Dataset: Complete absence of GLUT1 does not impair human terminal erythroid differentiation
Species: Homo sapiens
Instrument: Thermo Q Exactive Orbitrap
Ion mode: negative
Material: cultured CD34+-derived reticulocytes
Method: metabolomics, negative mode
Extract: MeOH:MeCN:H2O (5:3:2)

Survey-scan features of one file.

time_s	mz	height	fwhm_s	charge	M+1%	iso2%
31	175.0237	1.7e4	5	-	-	-
31	688.0464	1.6e4	2	-	-	-
31	136.9631	1.5e4	4	-	-	-
31	388.9440	1.4e4	6	-	-	-
31	596.0859	1.3e4	3	-	-	-
31	626.9300	1.2e4	2	-	-	-
31	122.9838	1.2e4	4	-	-	-
31	528.0369	9.6e3	2	-	-	-
31	388.0375	9.6e3	3	-	-	-
31	568.0096	7.9e3	2	-	-	-
31	625.1481	7.3e3	2	-	-	-
31	128.0702	7.1e3	2	-	-	-
31	154.0497	7.1e3	4	-	-	-
31	447.1366	6.5e3	2	-	-	-
31	793.9290	6.3e3	2	-	-	-
31	200.9929	6.3e3	2	-	-	-
31	311.0500	4.1e3	2	-	-	-
31	604.9475	6.1e4	3	-	-	-
31	290.9668	2.0e4	5	-	-	-
31	531.0982	1.9e4	2	-	-	-
31	210.5394	1.9e4	3	2	25	-
31	263.4751	1.8e4	3	-	-	-
31	148.9632	1.8e4	2	-	-	-
31	129.0275	1.3e4	2	-	-	-
31	152.5334	1.0e4	3	-	-	-
31	432.9337	8.5e3	2	-	-	-
31	170.0447	7.9e3	4	-	-	-
31	396.9938	7.8e3	4	-	-	-
31	362.0842	5.6e3	2	-	-	-
32	402.0454	5.2e4	2	-	-	-
32	771.9477	3.8e4	4	-	-	-
32	440.0110	2.9e4	3	-	-	-
32	380.0153	2.6e4	5	-	-	-
32	387.0347	2.2e4	3	-	-	-
32	384.9008	2.1e4	3	-	-	-
32	877.1036	1.8e4	2	-	-	-
32	520.0544	1.6e4	2	-	-	-
32	633.1264	1.3e4	5	-	-	-
32	540.9764	1.2e4	3	-	-	-
32	845.9847	1.2e4	3	-	-	-
32	232.0100	9.9e3	2	-	-	-
32	587.9785	8.9e3	3	-	-	-
32	352.9680	8.5e3	3	-	-	-
32	292.9449	7.4e3	2	-	-	-
32	573.9633	7.1e3	2	-	-	-
32	436.9550	7.0e4	3	-	-	-
32	450.9447	6.9e4	3	-	-	-
32	338.0663	6.7e4	4	-	-	-
32	378.8962	4.1e4	3	-	-	-
32	280.4502	3.6e4	4	-	-	-
32	372.9844	3.1e4	3	-	-	-
32	620.0198	2.9e4	4	-	-	-
32	306.0661	2.7e4	2	-	-	-
32	370.9782	2.6e4	3	-	-	-
32	872.0333	2.5e4	2	-	-	-
32	111.9279	2.4e4	4	-	-	-
32	536.0685	2.3e4	4	-	-	-
32	561.9078	2.0e4	3	-	-	-
32	300.9259	1.9e4	2	-	-	-
32	199.0186	1.6e4	3	-	-	-
32	458.9370	1.6e4	2	-	-	-
32	402.0105	1.4e4	4	-	-	-
32	306.9605	1.1e4	4	-	-	-
32	610.1034	1.1e4	2	-	-	-
32	615.0134	1.0e4	2	-	-	-
32	831.0062	7.3e3	2	-	-	-
32	747.0918	6.7e3	2	-	-	-
32	951.1403	6.4e3	2	-	-	-
32	296.4984	6.2e3	3	-	-	-
32	173.1172	5.5e3	2	-	-	-
32	106.5309	5.0e3	2	-	-	-
32	87.0071	6.7e4	3	-	-	-
32	709.1118	5.3e4	3	1	36	17
32	237.0910	4.9e4	3	-	-	-
32	230.9632	3.8e4	5	-	-	-
32	524.9809	3.7e4	3	-	-	-
32	442.0168	3.6e4	4	-	-	-
32	158.0240	3.6e4	3	-	-	-
32	580.0917	3.5e4	3	-	-	-
32	280.9194	3.3e4	3	-	-	-
32	521.9827	3.0e4	5	-	-	-
32	309.5064	2.7e4	4	-	-	-
32	210.9039	2.7e4	2	-	-	-
32	563.0679	2.4e4	3	-	-	-
32	216.9088	2.4e4	2	-	-	-
32	176.9255	2.2e4	3	-	-	-
32	282.0200	2.1e4	3	-	-	-
32	148.9901	2.1e4	4	-	-	-
32	192.0172	1.9e4	2	-	-	-
32	97.9579	1.8e4	4	-	-	-
32	196.9223	1.8e4	2	-	-	-
32	206.9668	1.7e4	3	-	-	-
32	481.9768	1.7e4	4	-	-	-
32	523.9884	1.7e4	2	-	-	-
32	386.0952	1.6e4	2	-	-	-
32	377.0127	1.6e4	3	-	-	-
32	415.0249	1.6e4	2	-	-	-
32	202.9485	1.6e4	3	-	-	-
32	704.0442	1.5e4	3	-	-	-
32	288.9870	1.3e4	2	-	-	-
32	196.8844	1.3e4	2	-	-	-
32	307.9959	1.1e4	2	-	-	-
32	248.9345	1.1e4	3	-	-	-
32	374.9817	9.9e3	2	-	-	-
32	475.9876	9.8e3	2	-	-	-
32	452.9330	9.5e3	2	-	-	-
32	563.9035	9.4e3	3	-	-	-
32	725.0895	9.4e3	2	-	-	-
32	463.9663	9.3e3	3	-	-	-
32	250.9723	8.7e3	3	-	-	-
32	583.0178	8.0e3	2	-	-	-
32	717.0241	8.0e3	2	-	-	-
32	300.0398	7.2e3	2	-	-	-
32	455.9889	6.6e3	2	-	-	-
33	604.0696	7.0e4	4	1	21	-
33	386.9999	4.1e4	3	-	-	-
33	224.8656	3.4e4	4	-	-	-
33	494.0468	3.3e4	3	-	-	-
33	372.9666	3.2e4	2	-	-	-
33	447.0193	3.0e4	2	-	-	-
33	603.9557	2.7e4	2	-	-	-
33	691.9808	2.6e4	3	-	-	-
33	359.0048	2.4e4	4	-	-	-
33	434.9497	2.2e4	3	-	-	-
33	417.0099	1.8e4	3	-	-	-
33	388.9618	1.8e4	2	-	-	-
33	144.9080	1.7e4	4	-	-	-
33	492.0763	1.3e4	2	-	-	-
33	550.0245	1.2e4	3	-	-	-
33	342.9561	1.1e4	3	-	-	-
33	344.9175	1.1e4	3	-	-	-
33	369.8758	6.5e3	2	-	-	-
33	129.5155	4.6e3	3	-	-	-
33	490.0597	4.4e4	3	-	-	-
33	229.0461	2.1e4	4	-	-	-
33	398.0154	1.7e4	3	-	-	-
33	402.0976	8.4e3	2	-	-	-
33	339.0695	8.0e3	3	-	-	-
33	200.9524	3.6e4	4	-	-	-
33	247.0568	2.7e4	4	-	-	-
33	284.9686	2.6e4	3	-	-	-
33	445.0158	2.4e4	3	-	-	-
33	355.0648	1.7e4	4	-	-	-
33	519.0518	1.4e4	3	-	-	-
33	599.0182	8.1e3	2	-	-	-
34	268.9736	6.7e4	2	-	-	-
34	113.9351	4.7e4	4	-	-	-
34	236.0229	3.6e4	5	-	-	-
34	408.1079	3.5e4	5	-	-	-
34	318.0940	3.3e4	5	-	-	-
34	216.9185	2.4e4	3	-	-	-
34	429.0200	2.3e4	3	-	-	-
34	98.9627	2.1e4	3	-	-	-
34	609.0819	2.0e4	4	-	-	-
34	303.0831	2.0e4	5	-	-	-
34	603.9649	1.9e4	2	-	-	-
34	588.0743	1.9e4	4	-	-	-
34	276.0204	1.7e4	4	-	-	-
34	210.9134	1.6e4	3	-	-	-
34	275.0884	1.3e4	3	-	-	-
34	152.9850	9.6e3	3	-	-	-
34	275.0079	6.8e4	5	-	-	-
34	286.0678	4.9e4	6	-	-	-
34	362.9290	3.9e4	2	-	-	-
34	326.9790	3.7e4	3	-	-	-
34	625.9476	3.2e4	2	-	-	-
34	154.9973	2.6e4	3	-	-	-
34	436.9661	2.3e4	2	-	-	-
34	130.9972	2.0e4	3	-	-	-
34	726.0312	1.5e4	4	-	-	-
34	614.1444	1.5e4	4	-	-	-
34	130.0496	1.3e4	3	-	-	-
34	384.9111	1.2e4	2	-	-	-
34	840.0406	1.0e4	3	-	-	-
34	359.0150	1.0e4	2	-	-	-
34	214.9683	9.7e3	3	-	-	-
35	341.0041	5.9e4	2	-	-	-
35	354.9836	3.7e4	3	-	-	-
35	404.0424	3.0e4	1	-	-	-
35	431.0359	2.4e4	3	-	-	-
35	213.0163	2.2e4	2	-	-	-
35	683.0529	2.0e4	1	-	-	-
35	387.0100	1.7e4	2	-	-	-
35	184.0007	1.4e4	3	-	-	-
35	405.9819	1.2e4	2	-	-	-
35	458.9483	1.0e4	2	-	-	-
35	167.9960	3.9e4	2	-	-	-
35	351.0628	6.3e4	2	-	-	-
35	314.9052	5.5e4	2	-	-	-
35	523.9987	4.0e4	1	-	-	-
35	343.0199	3.6e4	2	-	-	-
35	138.9788	2.6e4	2	-	-	-
35	282.9621	1.9e4	2	-	-	-
36	288.0835	6.8e4	2	-	-	-
36	303.0943	6.5e4	2	-	-	-
36	89.9680	6.5e4	1	-	-	-
36	99.0436	6.4e4	2	-	-	-
36	388.0651	6.3e4	1	-	-	-
36	198.9170	5.7e4	2	-	-	-
36	404.0539	5.2e4	1	-	-	-
36	266.0046	5.0e4	2	-	-	-
36	251.9887	4.8e4	2	-	-	-
36	180.8585	4.8e4	2	-	-	-
36	387.1171	4.7e4	2	-	-	-
36	450.1186	4.2e4	3	-	-	-
36	80.9617	4.1e4	2	-	-	-
36	533.1057	4.1e4	1	-	-	-
36	207.0802	3.9e4	2	-	-	-
36	188.8651	3.8e4	1	-	-	-
36	276.0835	3.4e4	2	-	-	-
36	454.1498	2.9e4	1	-	-	-
36	75.0071	7.3e4	2	-	-	-
36	233.0774	6.3e4	2	-	-	-
36	200.9315	5.2e4	2	-	-	-
36	258.0730	4.5e4	1	-	-	-
36	80.9636	4.4e4	4	-	-	-
36	286.1036	4.2e4	3	-	-	-
36	242.0783	4.2e4	3	-	-	-
36	217.0823	4.1e4	2	-	-	-
36	379.0820	6.4e4	2	-	-	-
36	122.9743	5.0e4	2	-	-	-
36	98.0232	4.3e4	3	-	-	-
36	72.9915	2.8e4	5	-	-	-
37	163.9898	7.4e4	1	-	-	-
37	394.1287	6.9e4	1	-	-	-
37	164.9558	6.4e4	1	-	-	-
37	350.0404	6.0e4	1	-	-	-
37	277.0508	5.1e4	2	-	-	-
37	134.0458	4.2e4	3	-	-	-
37	313.1127	7.5e4	2	-	-	-
37	198.9744	6.5e4	1	-	-	-
37	479.0748	5.8e4	2	-	-	-
37	420.9961	5.4e4	2	-	-	-
37	309.0678	2.5e4	2	-	-	-
37	242.0748	7.6e4	1	-	-	-
37	393.0272	7.3e4	2	-	-	-
37	171.0264	7.2e4	2	-	-	-
37	235.0749	7.2e4	2	-	-	-
37	136.0062	7.1e4	1	-	-	-
37	350.0792	5.8e4	1	-	-	-
37	365.0346	5.8e4	2	-	-	-
37	256.0907	5.6e4	1	-	-	-
37	284.0986	5.6e4	1	-	-	-
37	431.0246	5.5e4	2	-	-	-
37	266.9626	5.2e4	6	-	-	-
37	185.0541	4.9e4	3	-	-	-
37	473.1294	4.4e4	1	-	-	-
37	639.0921	4.0e4	1	-	-	-
37	381.0080	3.9e4	1	-	-	-
37	477.0268	3.9e4	1	-	-	-
37	277.0329	2.9e4	3	-	-	-
37	201.0370	2.7e4	2	-	-	-
37	171.1378	2.0e4	2	-	-	-
38	499.0745	7.6e4	2	-	-	-
38	475.0298	7.3e4	1	-	-	-
38	125.0229	7.3e4	2	-	-	-
38	455.0689	7.1e4	3	-	-	-
38	146.0234	5.1e4	3	-	-	-
38	593.1226	5.1e4	2	-	-	-
38	459.0560	5.1e4	1	-	-	-
38	567.0618	4.6e4	3	-	-	-
38	663.1368	4.5e4	1	-	-	-
38	364.0950	4.5e4	1	-	-	-
38	677.1521	3.9e4	1	-	-	-
38	647.1623	3.9e4	1	-	-	-
38	172.0217	3.9e4	4	-	-	-
38	527.0433	3.5e4	1	-	-	-
38	649.1209	3.4e4	1	-	-	-
38	149.0083	3.2e4	2	-	-	-
38	633.1469	3.2e4	1	-	-	-
38	489.1038	2.7e4	2	-	-	-
38	185.0598	2.7e4	4	-	-	-
38	296.9523	2.6e4	5	-	-	-
38	120.9263	2.4e4	2	-	-	-
38	537.0720	2.3e4	3	-	-	-
38	462.9727	2.1e4	3	-	-	-
38	471.0431	6.3e4	3	-	-	-
38	115.0386	5.8e4	2	-	-	-
38	441.0535	5.3e4	3	-	-	-
38	182.0423	6.4e4	2	-	-	-
38	256.0591	6.0e4	2	-	-	-
38	196.0582	5.3e4	2	-	-	-
38	132.0111	4.1e4	1	-	-	-
38	501.0327	3.0e4	3	-	-	-
38	138.9998	2.6e4	4	-	-	-
39	220.0821	5.0e4	2	-	-	-
39	222.0977	4.5e4	1	-	-	-
39	403.5555	4.3e4	1	2	44	-
39	553.0460	3.5e4	4	-	-	-
39	487.0171	3.3e4	3	-	-	-
39	551.0878	2.7e4	3	-	-	-
39	171.0652	2.6e4	2	-	-	-
39	583.0358	2.5e4	3	-	-	-
39	581.0773	2.3e4	3	-	-	-
39	222.0491	2.2e4	5	-	-	-
39	597.0515	2.2e4	2	-	-	-
39	229.0229	2.1e4	3	-	-	-
39	649.0648	1.8e4	2	-	-	-
39	100.0388	1.6e4	3	-	-	-
39	446.9429	1.4e4	4	-	-	-
39	298.9494	1.3e4	3	-	-	-
39	635.0492	1.3e4	2	-	-	-
39	321.9920	1.1e4	3	-	-	-
39	350.9629	1.0e4	2	-	-	-
39	457.0275	3.8e4	4	-	-	-
39	187.0966	2.2e4	2	-	-	-
39	320.0338	2.1e4	3	-	-	-
39	473.0014	1.7e4	3	-	-	-
39	651.0234	1.5e4	3	-	-	-
39	366.9367	1.2e4	4	-	-	-
39	394.9292	9.5e3	4	-	-	-
39	116.0702	6.4e4	1	-	-	-
39	87.0435	4.9e4	4	-	-	-
39	131.0699	3.4e4	3	-	-	-
39	171.0419	3.2e4	1	-	-	-
39	145.0857	2.6e4	2	-	-	-
39	352.9212	1.1e4	4	-	-	-
39	209.9989	8.0e3	2	-	-	-
39	544.9196	8.0e3	3	-	-	-
40	130.0859	5.2e4	3	-	-	-
40	170.9431	3.7e4	6	-	-	-
40	350.9240	2.5e4	5	-	-	-
40	198.0739	2.2e4	3	-	-	-
40	380.9138	2.1e4	5	-	-	-
40	378.9553	2.1e4	4	-	-	-
40	348.9656	1.9e4	4	-	-	-
40	254.9440	1.8e4	5	-	-	-
40	284.8951	1.7e4	4	-	-	-
40	186.9559	1.4e4	4	-	-	-
40	298.9105	1.4e4	5	-	-	-
40	270.9185	1.3e4	5	-	-	-
40	462.9168	1.1e4	5	-	-	-
40	551.0320	7.5e3	3	-	-	-
40	368.8953	7.1e3	4	-	-	-
40	252.9471	4.5e4	7	-	-	-
40	268.9211	3.4e4	6	-	-	-
40	238.9312	3.2e4	8	-	-	-
40	364.9395	2.7e4	4	-	-	-
40	336.9085	2.4e4	6	-	-	-
40	334.9502	2.2e4	4	-	-	-
40	366.8980	1.9e4	4	-	-	-
40	352.8824	1.5e4	6	-	-	-
40	432.9272	1.3e4	4	-	-	-
40	434.8855	1.2e4	5	-	-	-
40	448.9014	1.2e4	5	-	-	-
40	284.9339	1.1e4	5	-	-	-
40	516.8882	8.3e3	5	-	-	-
40	532.8626	7.3e3	3	-	-	-
41	254.9053	2.4e4	10	-	-	-
41	322.8925	1.4e4	8	-	-	-
41	240.9284	1.1e4	4	-	-	-
41	480.9538	8.5e3	4	-	-	-
41	538.9745	4.2e4	5	-	-	-
41	412.9665	3.0e4	4	-	-	-
41	580.8892	1.6e4	6	-	-	-
41	537.0162	1.4e4	5	-	-	-
41	226.9360	1.4e4	8	-	-	-
41	254.9674	1.4e4	4	-	-	-
41	115.9192	1.3e4	4	-	-	-
41	310.9376	1.2e4	6	-	-	-
41	600.9123	1.1e4	3	-	-	-
41	494.9692	1.1e4	6	-	-	-
41	722.8719	1.1e4	3	-	-	-
41	708.8568	1.0e4	3	-	-	-
41	338.8665	8.7e3	8	-	-	-
41	748.9448	8.6e3	3	-	-	-
41	338.9051	8.5e3	6	-	-	-
41	502.8733	7.7e3	7	-	-	-
41	82.0020	7.7e3	3	-	-	-
41	626.8929	6.5e3	3	-	-	-
42	442.9560	6.8e4	5	1	11	-
42	472.9454	6.7e4	5	1	10	16
42	486.9613	6.5e4	5	-	-	-
42	418.9739	6.5e4	5	-	-	-
42	336.9709	6.2e4	5	-	-	-
42	458.9300	5.7e4	5	-	-	-
42	554.9485	5.6e4	5	-	-	-
42	568.9643	5.0e4	4	-	-	-
42	440.9977	5.0e4	4	-	-	-
42	540.9328	5.0e4	5	-	-	-
42	524.9588	4.9e4	5	-	-	-
42	455.0134	4.8e4	4	-	-	-
42	428.9403	4.4e4	6	-	-	-
42	552.9903	4.4e4	4	-	-	-
42	485.0029	4.3e4	5	-	-	-
42	444.9143	4.1e4	6	-	-	-
42	526.9171	4.0e4	5	-	-	-
42	426.9820	3.8e4	5	-	-	-
42	636.9518	3.5e4	4	-	-	-
42	570.9225	3.5e4	5	-	-	-
42	622.9361	3.4e4	4	-	-	-
42	500.9769	3.4e4	5	-	-	-
42	510.9429	3.4e4	5	-	-	-
42	488.9195	3.3e4	4	-	-	-
42	584.9384	3.0e4	4	-	-	-
42	608.9205	3.0e4	4	-	-	-
42	406.9165	2.8e4	5	-	-	-
42	213.0850	2.8e4	9	-	-	-
42	502.9352	2.8e4	5	-	-	-
42	420.9322	2.7e4	6	-	-	-
